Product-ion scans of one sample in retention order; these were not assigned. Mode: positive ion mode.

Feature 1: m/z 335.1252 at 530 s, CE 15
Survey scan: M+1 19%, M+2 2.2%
above 33% of base peak | 136.8619, 255.1349, 222.8463, 205.1288, 228.1794, 319.1260

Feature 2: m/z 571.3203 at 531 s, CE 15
above 33% of base peak | 551.3091, 571.3155, 184.8876, 215.1320, 300.7881, 434.7030, 424.4701, 551.9831, 126.0668, 551.3209, 407.2098, 419.2174, 435.2212
8-33% | 207.0269

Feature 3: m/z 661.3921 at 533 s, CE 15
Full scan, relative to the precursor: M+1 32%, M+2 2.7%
above 33% of base peak | 661.3934
below 8% | 619.3433, 507.2766, 618.8391, 441.2342

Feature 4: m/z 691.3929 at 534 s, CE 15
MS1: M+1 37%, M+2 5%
above 33% of base peak | 691.3879, 691.4005, 658.8683, 661.4016
8-33% | 668.3749, 661.3900, 661.8875, 595.8527, 216.8385, 456.0331, 394.9947, 471.1275, 480.2388, 624.3511

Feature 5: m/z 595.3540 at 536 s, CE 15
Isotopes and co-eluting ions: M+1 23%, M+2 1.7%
above 33% of base peak | 595.3533
below 8% | 552.3394, 507.2840, 271.1573, 568.3016, 541.0797, 506.8360, 518.2906, 397.7649, 511.8675, 523.2799, 287.1445, 552.7999, 315.1981

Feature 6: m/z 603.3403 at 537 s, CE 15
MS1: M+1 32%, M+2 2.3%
above 33% of base peak | 603.3364, 603.3475, 573.3452
8-33% | 375.1962, 425.9006, 347.1646, 402.2299, 546.2739, 452.9011, 122.0716, 573.3235, 199.1290, 275.1673, 552.3116

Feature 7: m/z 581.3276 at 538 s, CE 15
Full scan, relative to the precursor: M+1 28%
above 33% of base peak | 383.7322, 581.3201, 243.1212
8-33% | 398.3726, 551.3338, 536.9792, 171.0594, 410.8907, 111.0392, 551.9903, 484.8239, 231.1351, 264.8785, 448.8503

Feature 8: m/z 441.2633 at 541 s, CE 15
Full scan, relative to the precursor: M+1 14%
above 33% of base peak | 441.2635
below 8% | 111.0438, 435.2150, 419.2227, 331.1692, 171.0616, 309.9021, 347.1691, 285.2040, 305.1413, 403.0618, 318.9615, 405.1138, 127.0374

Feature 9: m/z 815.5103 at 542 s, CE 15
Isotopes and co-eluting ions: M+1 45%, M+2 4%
above 33% of base peak | 815.5110
below 8% | 729.3981

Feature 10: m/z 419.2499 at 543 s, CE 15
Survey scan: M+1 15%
above 33% of base peak | 419.2503
8-33% | 227.1969, 199.0979, 340.3559, 341.2748, 293.7550, 401.2657, 362.2767, 299.0819, 267.0620, 128.9830
below 8% | 243.1248, 375.2018, 236.1247

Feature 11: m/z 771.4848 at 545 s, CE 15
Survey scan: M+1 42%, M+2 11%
above 33% of base peak | 771.4849
below 8% | 685.3740, 435.1532, 322.9476, 739.9388, 741.0869, 523.2672, 746.1714, 739.4601, 630.3026, 541.3949, 466.7569, 437.1161, 454.3457

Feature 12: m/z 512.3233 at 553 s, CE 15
above 33% of base peak | 512.3196, 512.3289
8-33% | 485.8358, 350.0530, 476.3868, 485.3286
below 8% | 263.0515, 111.0451, 386.7327, 200.8611, 316.3011, 345.8377, 252.8782, 442.7313

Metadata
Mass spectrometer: Waters SYNAPT G2-S
